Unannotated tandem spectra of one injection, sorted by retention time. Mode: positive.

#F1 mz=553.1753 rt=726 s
ProductMz: 119.082, 127.074, 159.139, 184.879, 184.896, 184.978, 200.855, 205.186, 226.042, 253.934, 282.276, 303.164, 305.356, 483.254, 485.361, 491.384, 505.771, 528.032, 529.006, 534.329, 534.791, 534.834, 538.005, 548.929, 551.108, 551.263, 551.373, 551.640, 553.181
Abund: 48, 93, 45, 40, 54, 45, 59, 110, 40, 68, 59, 56, 31, 65, 34, 42, 59, 76, 48, 79, 56, 62, 161, 40, 42, 31, 73, 215, 999

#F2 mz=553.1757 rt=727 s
ProductMz: 103.074, 115.961, 157.021, 168.046, 229.036, 248.915, 295.887, 325.138, 339.039, 341.022, 358.934, 382.313, 383.010, 423.773, 438.144, 441.465, 473.961, 481.996, 503.826, 504.892, 526.958, 527.413, 532.852, 550.141, 550.454, 550.526, 550.632, 551.629, 553.173
Abund: 31, 28, 28, 39, 34, 42, 16, 60, 25, 31, 19, 45, 48, 25, 27, 48, 39, 34, 31, 18, 19, 30, 22, 24, 28, 22, 60, 46, 999

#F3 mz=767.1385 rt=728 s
ProductMz: 117.099, 150.042, 180.878, 200.971, 212.877, 246.744, 248.007, 249.875, 299.044, 317.872, 325.160, 328.780, 351.184, 365.146, 404.953, 415.278, 425.310, 453.877, 458.965, 469.890, 477.011, 478.765, 490.054, 503.278, 563.094, 574.643, 580.100, 580.195, 595.401, 666.280, 676.507, 706.148, 736.371, 742.344, 764.511, 767.130
Abund: 110, 46, 99, 57, 110, 57, 60, 96, 67, 60, 67, 50, 74, 60, 99, 57, 64, 78, 67, 99, 78, 64, 85, 71, 60, 71, 57, 53, 106, 92, 64, 57, 57, 99, 60, 999

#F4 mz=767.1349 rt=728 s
ProductMz: 91.055, 117.089, 166.054, 168.043, 176.958, 221.112, 222.090, 233.167, 240.079, 266.129, 326.985, 333.198, 381.081, 384.970, 418.998, 457.322, 459.316, 471.711, 476.989, 478.816, 492.066, 510.611, 514.959, 556.134, 580.098, 581.667, 598.124, 645.461, 650.672, 761.493, 764.519, 767.138
Abund: 90, 143, 134, 134, 90, 112, 116, 99, 85, 81, 67, 76, 99, 67, 63, 58, 67, 94, 58, 63, 67, 90, 107, 112, 58, 81, 152, 49, 85, 54, 72, 999

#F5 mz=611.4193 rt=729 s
ProductMz: 81.031, 101.092, 162.975, 173.159, 185.879, 231.198, 243.179, 255.046, 268.815, 338.870, 342.807, 357.866, 388.779, 417.336, 456.831, 489.054, 493.328, 505.335, 525.961, 547.016, 559.871, 561.342, 563.999, 602.760, 608.292, 609.179, 611.426
Abund: 62, 44, 54, 48, 50, 58, 58, 42, 46, 38, 32, 28, 42, 62, 30, 32, 38, 44, 24, 30, 86, 30, 50, 24, 62, 40, 999

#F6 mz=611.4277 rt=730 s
ProductMz: 81.031, 115.102, 139.075, 167.065, 173.156, 211.129, 215.168, 251.123, 284.815, 313.972, 325.317, 325.948, 327.836, 387.935, 424.885, 448.347, 532.530, 586.869, 604.974, 608.981, 609.433, 609.765, 611.427
Abund: 211, 103, 108, 108, 121, 90, 99, 130, 99, 134, 81, 81, 90, 49, 58, 94, 72, 72, 99, 139, 193, 85, 999

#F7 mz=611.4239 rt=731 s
ProductMz: 111.041, 111.076, 123.077, 161.978, 243.165, 310.225, 318.328, 364.887, 369.267, 397.740, 402.962, 407.726, 442.312, 520.899, 539.238, 539.804, 548.822, 601.430, 602.635, 608.336, 609.192, 611.426
Abund: 53, 36, 64, 24, 47, 56, 34, 47, 68, 34, 30, 49, 53, 73, 32, 51, 39, 24, 43, 49, 39, 999

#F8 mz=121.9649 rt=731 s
ProductMz: 80.047, 95.051, 121.964
Abund: 95, 75, 999

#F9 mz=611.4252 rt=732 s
ProductMz: 107.963, 115.113, 173.152, 187.039, 216.101, 238.150, 286.011, 300.798, 302.814, 352.798, 354.921, 362.347, 367.270, 387.224, 402.722, 418.243, 430.229, 441.292, 485.054, 490.698, 512.443, 564.375, 567.418, 584.979, 600.937, 608.193, 609.265, 609.510, 611.422
Abund: 63, 63, 58, 32, 58, 69, 45, 37, 40, 58, 55, 50, 63, 66, 42, 111, 32, 45, 42, 37, 29, 53, 48, 29, 53, 29, 42, 37, 999

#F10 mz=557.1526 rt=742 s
ProductMz: 138.099, 184.886, 186.118, 209.025, 213.912, 223.065, 226.041, 227.033, 265.013, 267.990, 271.264, 284.819, 287.007, 288.017, 299.088, 301.060, 301.819, 322.825, 353.909, 357.061, 361.041, 371.095, 372.110, 373.110, 401.988, 418.078, 423.215, 445.115, 446.134, 447.109, 511.353, 538.989, 554.145, 554.183, 555.437, 557.154
Abund: 18, 17, 20, 17, 14, 15, 19, 16, 15, 13, 17, 18, 27, 21, 16, 22, 15, 21, 32, 16, 33, 30, 19, 44, 14, 27, 13, 17, 18, 33, 21, 17, 18, 17, 18, 999

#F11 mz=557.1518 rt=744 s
ProductMz: 76.042, 168.043, 207.036, 209.014, 223.067, 226.074, 227.048, 239.085, 247.160, 250.205, 257.033, 269.997, 283.023, 286.008, 287.001, 299.078, 301.064, 302.062, 343.218, 355.076, 356.072, 357.062, 371.100, 372.106, 373.098, 374.099, 385.749, 385.817, 427.764, 448.110, 502.658, 505.681, 529.317, 533.340, 553.201, 557.150
Abund: 13, 17, 10, 14, 10, 13, 10, 12, 10, 14, 10, 15, 13, 14, 11, 11, 14, 11, 11, 29, 13, 22, 30, 13, 48, 27, 11, 12, 11, 15, 15, 13, 12, 10, 11, 999

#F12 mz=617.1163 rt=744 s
ProductMz: 101.094, 154.001, 173.155, 192.009, 209.002, 209.026, 223.062, 224.071, 225.051, 226.045, 227.035, 268.970, 281.038, 283.055, 285.015, 286.005, 287.020, 297.089, 299.012, 299.061, 299.978, 300.064, 301.065, 301.090, 302.087, 356.076, 357.063, 373.086, 375.088, 446.810, 475.781, 489.859, 580.116, 611.046, 613.930, 617.117
Abund: 24, 29, 22, 30, 21, 26, 86, 39, 41, 83, 25, 24, 26, 67, 31, 20, 40, 28, 18, 84, 22, 52, 22, 22, 24, 36, 40, 23, 41, 23, 22, 18, 29, 18, 38, 999

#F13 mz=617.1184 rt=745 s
ProductMz: 168.037, 175.132, 184.897, 184.952, 185.936, 190.903, 210.065, 223.064, 224.084, 225.062, 227.028, 229.026, 231.175, 246.988, 248.990, 266.998, 267.989, 283.036, 295.102, 297.072, 298.081, 299.058, 300.039, 300.085, 301.060, 355.069, 356.079, 357.066, 367.272, 375.075, 473.370, 477.177, 526.890, 565.219, 612.169, 617.118
Abund: 13, 14, 14, 25, 14, 28, 15, 43, 14, 30, 17, 15, 17, 14, 14, 29, 13, 28, 14, 14, 36, 73, 15, 39, 49, 45, 19, 37, 23, 15, 15, 17, 18, 17, 14, 999

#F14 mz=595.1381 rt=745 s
ProductMz: 168.936, 211.009, 223.061, 224.006, 224.072, 225.043, 227.019, 252.963, 267.000, 281.031, 281.053, 282.043, 284.809, 285.007, 288.008, 297.086, 298.083, 299.063, 300.062, 301.061, 347.108, 355.069, 356.063, 356.103, 357.065, 371.070, 374.076, 409.087, 422.864, 426.771, 498.092, 511.278, 529.094, 575.110, 593.231, 593.278
Abund: 69, 87, 231, 101, 87, 390, 137, 76, 69, 83, 155, 112, 65, 105, 58, 357, 260, 999, 577, 137, 65, 418, 69, 69, 155, 151, 83, 72, 112, 61, 97, 61, 90, 105, 79, 123

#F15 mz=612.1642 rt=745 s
ProductMz: 75.047, 180.976, 190.999, 202.966, 205.015, 207.034, 208.029, 210.010, 223.065, 224.064, 225.040, 227.022, 242.843, 267.994, 278.975, 281.018, 281.049, 285.005, 291.152, 297.086, 298.083, 299.059, 300.063, 317.156, 355.068, 355.111, 355.177, 356.069, 357.069, 365.137, 371.087, 373.099, 374.057, 378.034, 570.483, 580.464
Abund: 71, 100, 119, 100, 71, 256, 71, 93, 557, 156, 824, 230, 78, 74, 71, 67, 357, 123, 74, 728, 100, 999, 223, 82, 542, 74, 93, 282, 119, 82, 119, 234, 71, 82, 67, 71

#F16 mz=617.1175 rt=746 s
ProductMz: 115.109, 117.091, 173.157, 190.900, 200.851, 221.095, 224.064, 225.042, 231.063, 233.179, 248.992, 261.205, 281.051, 282.052, 286.012, 286.947, 296.892, 297.084, 299.056, 300.048, 301.060, 353.995, 357.069, 358.070, 365.840, 372.104, 425.974, 463.121, 570.869, 574.375, 580.936, 593.274, 600.916, 613.134, 614.170, 617.116
Abund: 47, 19, 15, 15, 21, 18, 39, 56, 17, 22, 19, 19, 15, 23, 15, 19, 15, 61, 37, 16, 28, 21, 68, 23, 18, 24, 17, 16, 19, 19, 16, 16, 15, 25, 35, 999

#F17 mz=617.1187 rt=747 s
ProductMz: 108.081, 175.134, 192.996, 207.029, 209.033, 223.063, 225.051, 226.038, 227.042, 284.032, 285.032, 297.088, 298.074, 299.077, 300.061, 300.085, 301.065, 302.049, 317.099, 339.391, 355.073, 356.072, 357.062, 357.117, 373.108, 376.059, 390.958, 487.706, 529.205, 549.511, 553.006, 582.398, 596.440, 596.941, 604.583, 617.120
Abund: 17, 16, 15, 14, 20, 39, 30, 28, 20, 22, 14, 44, 27, 81, 42, 46, 15, 16, 16, 16, 20, 30, 16, 16, 18, 14, 16, 17, 22, 13, 19, 15, 18, 15, 17, 999

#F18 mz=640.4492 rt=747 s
ProductMz: 147.013, 151.010, 185.134, 190.881, 190.902, 195.976, 237.179, 255.117, 297.086, 301.023, 311.287, 329.246, 369.266, 374.957, 462.675, 509.202, 543.379, 545.866, 549.272, 560.899, 577.621, 622.401, 637.978, 640.444
Abund: 38, 37, 90, 40, 37, 49, 33, 29, 31, 22, 40, 51, 29, 35, 35, 46, 29, 49, 44, 49, 35, 20, 29, 999

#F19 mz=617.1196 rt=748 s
ProductMz: 80.947, 100.085, 115.111, 117.097, 150.027, 173.152, 208.031, 209.026, 223.061, 224.076, 225.048, 225.079, 227.038, 253.079, 283.044, 284.036, 285.022, 289.228, 297.083, 298.083, 299.061, 299.087, 300.063, 301.056, 302.056, 337.101, 355.080, 356.075, 357.063, 374.101, 377.068, 551.818, 581.103, 615.095, 615.575, 617.117
Abund: 22, 21, 54, 37, 21, 35, 50, 39, 96, 23, 71, 23, 58, 24, 28, 20, 29, 22, 52, 32, 42, 52, 61, 78, 22, 21, 51, 62, 63, 39, 22, 39, 27, 22, 28, 999

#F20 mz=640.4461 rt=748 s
ProductMz: 99.078, 101.097, 117.090, 120.975, 168.037, 178.059, 211.029, 214.153, 215.128, 217.058, 225.007, 231.202, 274.022, 305.973, 336.330, 355.064, 420.401, 426.733, 446.275, 446.795, 475.167, 589.703, 635.999, 637.962, 638.411, 638.471, 638.588, 640.445
Abund: 38, 48, 34, 43, 79, 38, 32, 57, 61, 30, 29, 38, 29, 30, 36, 25, 47, 34, 34, 38, 30, 34, 29, 41, 29, 34, 23, 999

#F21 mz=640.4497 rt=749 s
ProductMz: 86.989, 115.108, 168.036, 173.165, 187.150, 209.192, 228.135, 267.158, 272.196, 273.908, 298.083, 320.236, 356.058, 407.294, 451.845, 474.360, 519.399, 588.391, 604.732, 615.270, 618.927, 629.468, 632.519, 637.957, 638.298, 638.408, 638.468, 640.444
Abund: 27, 57, 25, 38, 18, 20, 18, 21, 81, 20, 19, 21, 19, 23, 18, 27, 18, 25, 21, 22, 20, 35, 20, 83, 21, 20, 99, 999

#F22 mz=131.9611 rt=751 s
ProductMz: 90.021, 101.507, 108.519, 121.965
Abund: 103, 130, 217, 999

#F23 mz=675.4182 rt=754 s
ProductMz: 119.076, 285.806, 342.762, 386.891, 387.196, 397.017, 408.972, 412.178, 419.178, 446.707, 475.002, 503.111, 507.881, 573.417, 617.502, 672.592
Abund: 799, 466, 999, 566, 932, 566, 932, 399, 533, 399, 799, 733, 533, 500, 799, 899

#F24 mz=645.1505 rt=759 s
ProductMz: 75.042, 149.048, 154.992, 173.991, 212.916, 216.000, 226.050, 227.041, 239.097, 240.086, 268.982, 284.027, 299.060, 302.066, 345.971, 355.063, 356.059, 357.061, 357.092, 361.076, 366.768, 374.084, 375.066, 380.904, 381.329, 441.727, 517.385, 529.388, 577.773, 578.214, 580.134, 581.120, 617.128, 619.113, 643.201, 645.145
Abund: 45, 53, 58, 98, 45, 75, 55, 60, 78, 50, 78, 43, 68, 38, 43, 50, 53, 85, 83, 103, 60, 40, 48, 43, 43, 45, 40, 43, 40, 38, 63, 65, 40, 205, 45, 999

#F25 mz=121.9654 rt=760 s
ProductMz: 102.791, 103.957, 121.965
Abund: 22, 19, 999

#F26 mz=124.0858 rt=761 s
ProductMz: 123.074, 123.091, 123.108, 123.962, 124.035, 124.086
Abund: 23, 29, 11, 160, 35, 999

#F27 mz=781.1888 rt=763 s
ProductMz: 149.042, 224.060, 225.043, 226.047, 229.112, 266.999, 268.992, 284.008, 285.009, 299.064, 300.059, 312.110, 355.069, 357.070, 358.060, 359.030, 361.019, 371.101, 372.102, 373.070, 373.105, 374.098, 375.104, 429.094, 430.086, 431.082, 432.090, 445.119, 446.121, 447.115, 448.117, 505.096, 653.477, 655.497, 779.495, 781.187
Abund: 9, 9, 27, 15, 9, 22, 16, 10, 10, 45, 33, 11, 15, 12, 10, 22, 10, 46, 47, 17, 42, 13, 10, 11, 10, 15, 9, 31, 25, 25, 19, 12, 13, 12, 10, 999

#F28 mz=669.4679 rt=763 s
ProductMz: 115.111, 173.989, 197.126, 243.181, 301.004, 318.917, 319.984, 328.928, 337.896, 367.797, 381.229, 385.253, 397.991, 400.727, 405.332, 429.280, 476.795, 503.723, 540.807, 543.405, 549.981, 603.408, 610.080, 619.438, 620.407, 621.417, 624.389, 640.428, 652.299, 661.485, 666.995, 667.335, 667.962, 669.459
Abund: 90, 44, 31, 59, 33, 39, 35, 61, 48, 35, 48, 35, 35, 66, 37, 33, 46, 37, 46, 46, 31, 50, 44, 31, 77, 42, 35, 42, 37, 50, 52, 59, 57, 999

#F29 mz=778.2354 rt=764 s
ProductMz: 149.047, 167.056, 169.061, 207.032, 223.066, 225.043, 226.038, 250.966, 266.999, 267.994, 268.986, 281.051, 283.029, 285.008, 297.083, 299.064, 300.066, 301.059, 355.069, 356.074, 357.081, 359.020, 359.058, 360.023, 371.102, 372.101, 373.100, 429.094, 430.086, 445.122, 445.149, 446.122, 503.110, 504.094, 519.150, 520.140
Abund: 128, 123, 128, 179, 408, 788, 279, 176, 390, 156, 118, 420, 176, 521, 176, 986, 355, 113, 999, 664, 146, 189, 133, 221, 840, 453, 179, 161, 221, 382, 204, 239, 214, 113, 194, 118

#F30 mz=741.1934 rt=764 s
ProductMz: 87.975, 91.056, 147.062, 149.044, 167.056, 168.041, 209.017, 221.079, 222.083, 225.046, 226.038, 239.094, 250.966, 266.995, 281.051, 282.052, 285.012, 295.100, 299.063, 300.064, 301.063, 326.959, 344.977, 355.074, 359.035, 360.028, 361.025, 415.039, 416.034, 418.990, 429.084, 430.079, 430.119, 503.109, 504.110, 505.106
Abund: 57, 94, 138, 246, 227, 59, 194, 94, 57, 427, 67, 360, 73, 60, 140, 103, 152, 68, 999, 295, 86, 110, 159, 175, 257, 121, 59, 246, 94, 64, 186, 64, 84, 257, 105, 135

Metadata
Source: Citrus sinensis
Acquired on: maXis 4G
Run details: material: leaf; extract: ethanol; strain: Valencia orange
Study: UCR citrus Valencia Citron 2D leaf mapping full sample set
